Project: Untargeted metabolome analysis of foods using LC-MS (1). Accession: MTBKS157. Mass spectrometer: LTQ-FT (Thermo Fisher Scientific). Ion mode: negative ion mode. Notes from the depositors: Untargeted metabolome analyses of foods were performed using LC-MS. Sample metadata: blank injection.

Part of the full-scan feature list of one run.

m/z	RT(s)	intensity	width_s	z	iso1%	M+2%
750.995	5751	5.6e2	26	-	-	-
840.474	5751	5.2e2	22	-	-	-
407.284	5754	1.3e3	171	-	-	-
424.940	5754	9.2e2	19	-	-	-
602.134	5754	8.6e2	29	-	-	-
298.157	5754	6.0e2	87	-	-	-
822.463	5754	5.2e2	19	-	-	-
794.441	5758	1.9e3	25	1	37	-
790.455	5758	1.7e3	22	-	-	-
804.470	5758	1.6e3	29	-	-	-
854.453	5758	1.3e3	29	-	-	-
800.425	5758	1.3e3	22	-	-	-
552.139	5758	1.3e3	25	-	-	-
864.405	5758	1.2e3	25	-	-	-
878.384	5758	1.1e3	22	1	45	-
394.591	5758	1.1e3	16	-	-	-
620.145	5758	1.0e3	22	-	-	-
1080.768	5758	1.0e3	16	-	-	-
514.164	5758	1.0e3	25	-	-	-
776.476	5758	1.0e3	22	-	-	-
804.434	5758	9.2e2	22	-	-	-
556.183	5758	9.0e2	22	-	-	-
492.127	5758	8.6e2	22	-	-	-
774.496	5758	8.6e2	19	-	-	-
542.204	5758	8.1e2	19	-	-	-
827.435	5758	8.1e2	22	-	-	-
774.461	5758	8.0e2	22	-	-	-
848.430	5758	7.4e2	36	-	-	-
872.419	5758	6.7e2	25	-	-	-
850.425	5758	6.6e2	22	-	-	-
480.173	5758	6.1e2	130	-	-	-
841.412	5758	5.4e2	19	-	-	-
634.143	5758	5.3e2	53	-	-	-
397.255	5761	9.5e2	195	-	-	-
315.254	5764	2.0e3	39	-	-	-
552.420	5767	1.4e3	86	-	-	-
502.199	5767	7.6e2	76	-	-	-
690.513	5771	1.8e3	17	-	-	-
613.792	5771	1.7e3	17	-	-	-
269.212	5774	8.9e2	140	-	-	-
403.253	5778	1.2e3	246	1	36	15
394.595	5778	8.8e2	24	-	-	-
287.223	5781	7.4e2	56	-	-	-
426.243	5785	8.0e2	77	-	-	-
613.815	5788	1.9e3	37	-	-	-
789.183	5788	1.3e3	41	-	-	-
552.435	5788	1.2e3	34	-	-	-
241.181	5788	7.5e2	27	-	-	-
460.366	5792	8.2e2	38	-	-	-
1104.846	5792	7.4e2	64	-	-	-
799.535	5792	6.3e2	38	-	-	-
755.509	5792	6.0e2	99	-	-	-
690.511	5795	1.8e3	21	-	-	-
789.157	5795	1.3e3	10	-	-	-
411.234	5798	9.6e2	118	-	-	-
502.225	5798	6.2e2	24	-	-	-
460.371	5798	6.0e2	44	-	-	-
369.301	5798	5.8e2	34	-	-	-
789.199	5802	1.3e3	17	-	-	-
552.441	5802	1.3e3	17	-	-	-
394.602	5802	1.2e3	27	-	-	-
424.956	5802	1.1e3	27	-	-	-
1381.044	5802	1.0e3	68	-	-	-
661.472	5802	8.7e2	58	-	-	-
920.713	5802	8.6e2	51	-	-	-
502.217	5802	8.5e2	34	-	-	-
615.503	5802	5.2e2	54	-	-	-
690.543	5805	2.0e3	34	-	-	-
340.240	5805	1.2e3	105	-	-	-
643.461	5805	1.2e3	54	-	-	-
634.517	5805	8.4e2	84	-	-	-
679.483	5805	7.2e2	58	-	-	-
339.215	5808	1.1e3	61	1	22	-
403.216	5808	5.2e2	201	-	-	-
665.504	5812	6.0e2	54	-	-	-
613.832	5815	1.9e3	17	-	-	-
552.449	5815	1.2e3	37	-	-	-
424.967	5815	9.9e2	10	-	-	-
613.850	5815	8.2e2	20	-	-	-
633.514	5818	2.0e3	81	-	-	-
629.482	5818	1.4e3	51	1	38	-
312.172	5818	1.3e3	27	-	-	-
565.446	5818	9.0e2	37	-	-	-
597.493	5818	6.4e2	51	-	-	-
613.839	5818	5.7e2	34	-	-	-
690.529	5822	2.0e3	17	-	-	-
613.809	5822	2.0e3	30	-	-	-
789.171	5822	1.5e3	23	-	-	-
424.943	5822	1.2e3	20	-	-	-
394.591	5822	1.1e3	20	-	-	-
460.359	5822	8.9e2	74	-	-	-
502.205	5822	7.3e2	27	-	-	-
457.203	5822	7.2e2	151	-	-	-
431.242	5822	5.7e2	171	-	-	-
331.249	5828	7.1e2	157	-	-	-
501.284	5828	5.5e2	54	-	-	-
644.465	5828	5.4e2	58	-	-	-
424.936	5832	8.9e2	44	-	-	-
920.680	5832	7.3e2	21	-	-	-
241.181	5839	9.3e2	51	-	-	-
409.263	5839	6.7e2	125	-	-	-
747.509	5839	6.4e2	27	-	-	-
329.234	5842	8.6e2	40	-	-	-
394.583	5842	8.5e2	37	-	-	-
630.961	5842	5.3e2	110	-	-	-
690.514	5849	1.7e3	27	-	-	-
613.792	5849	1.6e3	41	-	-	-
468.236	5849	6.6e2	117	-	-	-
460.347	5849	6.1e2	44	-	-	-
690.529	5859	1.8e3	17	-	-	-
723.529	5859	6.7e2	61	-	-	-
613.803	5863	2.0e3	20	-	-	-
789.169	5863	1.5e3	31	-	-	-
326.188	5863	1.1e3	306	-	-	-
741.530	5863	5.9e2	121	1	37	-
394.592	5866	1.0e3	48	-	-	-
477.211	5866	5.6e2	20	-	-	-
489.193	5866	5.2e2	91	-	-	-
394.606	5869	1.0e3	23	-	-	-
468.232	5869	5.6e2	74	-	-	-
329.234	5873	1.0e3	45	-	-	-
286.247	5873	6.7e2	86	-	-	-
789.185	5879	1.3e3	12	-	-	-
519.965	5879	7.4e2	139	-	-	-
872.417	5879	7.2e2	22	-	-	-
848.428	5879	6.8e2	32	-	-	-
527.074	5879	6.8e2	45	-	-	-
486.143	5879	5.7e2	22	-	-	-
514.165	5882	2.0e3	12	-	-	-
794.441	5882	2.0e3	12	1	55	40
790.491	5882	2.0e3	12	1	54	-
424.963	5882	1.9e3	22	-	-	-
602.171	5882	1.8e3	15	-	-	-
1381.076	5882	1.8e3	22	-	-	-
1092.749	5882	1.8e3	12	1	74	-
613.846	5882	1.7e3	25	-	-	-
1348.938	5882	1.7e3	22	-	-	-
804.470	5882	1.6e3	12	1	51	-
832.415	5882	1.5e3	25	1	50	-
542.204	5882	1.4e3	12	-	-	-
460.375	5882	1.4e3	25	-	-	-
1343.895	5882	1.4e3	28	-	-	-
502.226	5882	1.4e3	25	-	-	-
854.453	5882	1.4e3	12	1	54	-
574.176	5882	1.4e3	15	-	-	-
1354.022	5882	1.4e3	28	-	-	-
826.432	5882	1.3e3	22	-	-	-
868.467	5882	1.3e3	18	-	-	-
758.446	5882	1.3e3	12	-	-	-
836.477	5882	1.3e3	12	1	83	-
1104.874	5882	1.3e3	22	-	-	-
454.153	5882	1.3e3	12	-	-	-
818.486	5882	1.2e3	12	-	-	-
552.461	5882	1.2e3	25	-	-	-
560.170	5882	1.2e3	12	-	-	-
826.447	5882	1.2e3	28	-	-	-
534.128	5882	1.2e3	35	-	-	-
520.342	5882	1.2e3	22	-	-	-
634.142	5882	1.2e3	15	-	-	-
490.130	5882	1.1e3	22	-	-	-
819.438	5882	1.1e3	32	-	-	-
1042.738	5882	1.1e3	15	-	-	-
1110.757	5882	1.0e3	28	-	-	-
840.147	5882	1.0e3	25	-	-	-
1088.760	5882	9.9e2	18	-	-	-
1118.879	5882	9.6e2	22	-	-	-
812.452	5882	9.5e2	22	-	-	-
764.467	5882	8.8e2	12	-	-	-
1124.738	5882	8.8e2	12	-	-	-
862.408	5882	8.7e2	29	-	-	-
368.301	5882	8.5e2	35	-	-	-
863.410	5882	7.9e2	18	-	-	-
449.944	5882	7.8e2	18	-	-	-
744.430	5882	7.8e2	18	-	-	-
858.438	5882	7.4e2	22	-	-	-
520.091	5882	7.2e2	32	-	-	-
776.475	5882	7.1e2	12	-	-	-
844.397	5882	7.0e2	18	-	-	-
588.155	5882	6.9e2	25	-	-	-
748.418	5882	6.7e2	12	-	-	-
620.145	5882	6.7e2	22	-	-	-
530.967	5882	6.7e2	39	-	-	-
748.472	5882	6.6e2	12	-	-	-
868.430	5882	6.5e2	18	-	-	-
570.163	5882	5.6e2	22	-	-	-
613.858	5882	5.5e2	15	-	-	-
789.201	5885	2.1e3	45	-	-	-
532.131	5885	1.6e3	32	-	-	-
864.404	5885	1.3e3	15	-	-	-
920.727	5885	1.2e3	39	-	-	-
492.127	5885	1.1e3	18	-	-	-
808.419	5885	9.6e2	28	-	-	-
556.184	5885	8.9e2	18	-	-	-
822.463	5885	8.3e2	18	-	-	-
836.424	5885	7.1e2	12	-	-	-
840.409	5885	6.9e2	22	-	-	-
670.714	5885	5.9e2	193	-	-	-
552.419	5888	1.4e3	33	-	-	-
424.942	5888	1.3e3	18	-	-	-
789.171	5891	1.6e3	84	-	-	-
705.499	5894	1.0e3	66	1	55	-
750.127	5894	8.9e2	20	1	45	-
454.274	5894	7.1e2	17	-	-	-
799.535	5894	5.4e2	37	-	-	-
267.233	5898	2.1e3	86	1	22	-
424.957	5898	9.9e2	49	-	-	-
723.510	5898	8.4e2	76	-	-	-
723.108	5898	7.9e2	20	-	-	-
557.333	5898	6.8e2	24	-	-	-
725.105	5898	5.2e2	20	-	-	-
329.234	5901	1.4e3	28	-	-	-
737.508	5901	1.2e3	37	-	-	-
920.697	5901	8.2e2	50	-	-	-
779.518	5901	5.3e2	34	-	-	-
425.240	5905	1.7e3	30	1	20	-
737.489	5905	8.4e2	76	-	-	-
477.212	5905	5.8e2	24	-	-	-
355.195	5905	5.6e2	72	-	-	-
397.255	5908	9.0e2	34	-	-	-
719.478	5908	6.7e2	24	-	-	-
197.191	5908	5.8e2	72	-	-	-
359.262	5908	5.7e2	41	-	-	-
741.530	5908	5.1e2	34	-	-	-
357.211	5912	6.4e2	103	-	-	-
769.478	5912	5.3e2	30	-	-	-
517.261	5912	5.2e2	44	-	-	-
552.426	5915	1.1e3	17	-	-	-
454.275	5915	6.4e2	17	-	-	-
575.321	5915	5.3e2	49	-	-	-
225.222	5918	1.5e3	44	-	-	-
613.794	5918	1.3e3	17	-	-	-
358.250	5918	6.8e2	89	-	-	-
385.205	5918	5.3e2	34	-	-	-
269.212	5922	1.1e3	62	-	-	-
677.541	5922	7.2e2	39	-	-	-
465.254	5922	5.4e2	47	-	-	-
817.442	5925	1.3e3	38	-	-	-
830.418	5929	1.6e3	25	1	67	72
534.128	5929	1.5e3	25	-	-	-
818.435	5929	1.5e3	35	1	63	-
1102.776	5929	1.5e3	18	-	-	-
542.204	5929	1.4e3	22	-	-	-
854.454	5929	1.4e3	28	-	-	-
454.153	5929	1.3e3	15	-	-	-
556.183	5929	1.2e3	18	-	-	-
490.130	5929	1.1e3	22	-	-	-
588.155	5929	1.1e3	21	-	-	-
840.410	5929	1.1e3	18	-	-	-
868.432	5929	1.0e3	18	-	-	-
808.477	5929	9.1e2	18	-	-	-
827.435	5929	9.1e2	18	-	-	-
963.542	5929	7.8e2	19	-	-	-
840.472	5929	7.4e2	24	-	-	-
570.162	5929	6.7e2	24	-	-	-
456.151	5929	6.6e2	18	-	-	-
368.289	5929	6.5e2	23	-	-	-
558.585	5929	6.0e2	45	-	-	-
592.142	5929	5.9e2	25	-	-	-
501.016	5929	5.4e2	79	-	-	-
394.610	5931	8.5e2	18	-	-	-
454.273	5931	5.9e2	38	-	-	-
552.138	5935	2.1e3	25	-	-	-
1110.758	5935	2.0e3	12	1	49	37
613.811	5935	2.0e3	49	-	-	-
1381.060	5935	2.0e3	12	-	-	-
794.441	5935	1.9e3	22	-	-	-
818.486	5935	1.9e3	18	-	-	-
602.171	5935	1.9e3	28	-	-	-
826.448	5935	1.8e3	25	-	-	-
758.501	5935	1.7e3	18	-	-	-
868.467	5935	1.7e3	18	-	-	-
560.170	5935	1.7e3	15	-	-	-
920.717	5935	1.6e3	28	-	-	-
1354.015	5935	1.5e3	28	-	-	-
1104.861	5935	1.5e3	12	-	-	-
802.512	5935	1.5e3	15	-	-	-
424.952	5935	1.3e3	32	-	-	-
790.455	5935	1.3e3	18	-	-	-
1343.901	5935	1.3e3	28	-	-	-
822.461	5935	1.3e3	21	1	39	-
1124.739	5935	1.3e3	18	1	57	-
654.274	5935	1.3e3	18	-	-	-
492.127	5935	1.3e3	22	-	-	-
728.472	5935	1.3e3	18	1	33	-
748.472	5935	1.2e3	18	-	-	-
812.451	5935	1.1e3	25	-	-	-
828.445	5935	1.0e3	12	-	-	-
474.211	5935	1.0e3	18	-	-	-
1109.683	5935	1.0e3	22	-	-	-
764.467	5935	1.0e3	12	-	-	-
460.363	5935	9.9e2	52	-	-	-
862.408	5935	9.3e2	21	1	71	-
478.188	5935	9.1e2	18	-	-	-
811.468	5935	9.0e2	23	-	-	-
822.489	5935	9.0e2	18	-	-	-
788.475	5935	9.0e2	12	-	-	-
776.476	5935	8.8e2	18	-	-	-
774.497	5935	8.3e2	15	-	-	-
808.420	5935	7.6e2	18	-	-	-
368.292	5935	7.4e2	58	-	-	-
836.442	5935	7.4e2	21	-	-	-
552.189	5935	7.1e2	29	-	-	-
670.716	5935	6.6e2	28	-	-	-
1120.751	5935	5.7e2	18	-	-	-
394.600	5937	1.7e3	28	-	-	-
574.176	5937	1.6e3	18	-	-	-
394.606	5937	1.5e3	31	-	-	-
502.216	5937	1.3e3	31	-	-	-
1103.781	5937	1.3e3	18	-	-	-
502.224	5937	9.7e2	31	-	-	-
714.457	5937	7.7e2	24	-	-	-
747.870	5937	6.8e2	75	-	-	-
542.159	5937	6.8e2	18	-	-	-
869.434	5937	6.4e2	15	-	-	-
801.429	5937	6.3e2	32	-	-	-
516.853	5937	6.0e2	32	-	-	-
1356.570	5937	5.2e2	28	-	-	-
517.472	5937	5.2e2	45	-	-	-
556.166	5937	5.2e2	18	-	-	-
634.143	5940	9.5e2	28	-	-	-
424.963	5943	1.7e3	25	-	-	-
460.371	5943	1.3e3	31	-	-	-
394.613	5943	6.8e2	23	-	-	-
521.094	5943	5.4e2	29	-	-	-
690.572	5953	1.7e3	35	-	-	-
552.460	5953	1.0e3	32	-	-	-
339.291	5953	8.5e2	26	-	-	-
677.548	5953	7.2e2	52	-	-	-
424.969	5953	6.4e2	29	-	-	-
298.247	5967	1.4e3	39	-	-	-
397.255	5967	7.5e2	30	-	-	-
690.520	5970	1.6e3	44	-	-	-
460.342	5970	5.5e2	34	-	-	-
789.140	5970	5.2e2	34	-	-	-
460.356	5977	6.4e2	30	-	-	-
502.205	5977	5.4e2	47	-	-	-
298.247	5980	1.9e3	30	-	-	-
447.064	5980	7.4e2	20	-	-	-
750.128	5984	1.3e3	24	1	63	55
394.577	5987	6.8e2	20	-	-	-
552.409	5990	1.3e3	34	-	-	-
424.932	5990	1.2e3	49	-	-	-
266.151	5994	1.4e3	85	-	-	-
1088.798	6000	2.1e3	22	-	-	-
1081.769	6000	1.5e3	19	-	-	-
780.462	6000	1.1e3	25	-	-	-
855.494	6000	8.9e2	13	-	-	-
790.490	6000	8.7e2	13	1	50	-
836.480	6000	8.4e2	26	-	-	-
225.223	6000	6.2e2	20	-	-	-
340.239	6009	1.2e3	18	-	-	-
426.243	6009	9.7e2	71	-	-	-
470.217	6009	8.3e2	69	-	-	-
464.278	6009	6.7e2	18	-	-	-
1365.982	6009	6.0e2	44	-	-	-
417.214	6009	5.4e2	49	-	-	-
520.341	6012	1.7e3	44	-	-	-
1348.939	6012	1.4e3	21	-	-	-
779.500	6012	1.3e3	153	-	-	-
341.215	6012	1.2e3	28	-	-	-
329.252	6012	7.0e2	33	-	-	-
669.461	6012	6.0e2	17	-	-	-
421.245	6015	1.5e3	139	-	-	-
545.210	6015	1.3e3	62	-	-	-
225.062	6015	1.2e3	76	-	-	-
670.714	6015	9.5e2	33	-	-	-
733.513	6015	8.8e2	49	-	-	-
1094.931	6015	7.2e2	28	-	-	-
446.242	6018	2.0e3	16	-	-	-
385.206	6018	1.2e3	68	-	-	-
344.271	6018	9.4e2	31	-	-	-
734.552	6018	9.3e2	35	-	-	-
281.070	6018	9.2e2	30	-	-	-
1035.842	6018	8.9e2	50	-	-	-
963.543	6018	8.3e2	28	-	-	-
747.870	6018	8.1e2	25	-	-	-
757.506	6018	8.1e2	22	-	-	-
630.961	6018	7.6e2	26	-	-	-
677.486	6018	5.7e2	25	-	-	-
285.029	6020	1.9e3	30	-	-	-
920.692	6020	1.6e3	34	-	-	-
544.967	6020	1.5e3	43	-	-	-
403.216	6020	1.5e3	167	-	-	-
755.509	6020	1.4e3	75	-	-	-
673.420	6020	9.2e2	30	-	-	-
477.230	6020	9.0e2	32	-	-	-
373.242	6020	8.7e2	71	-	-	-
491.191	6020	8.7e2	52	-	-	-
527.200	6020	8.6e2	28	-	-	-
354.219	6020	7.3e2	41	-	-	-
572.207	6020	7.1e2	25	-	-	-
439.193	6023	1.0e3	51	-	-	-
516.727	6023	1.0e3	19	-	-	-
719.477	6023	9.5e2	33	-	-	-
816.440	6023	9.5e2	43	-	-	-
379.244	6023	8.1e2	48	-	-	-
733.476	6023	7.7e2	46	-	-	-
285.207	6023	6.8e2	22	-	-	-
459.219	6023	6.8e2	16	-	-	-
475.233	6026	1.8e3	62	-	-	-
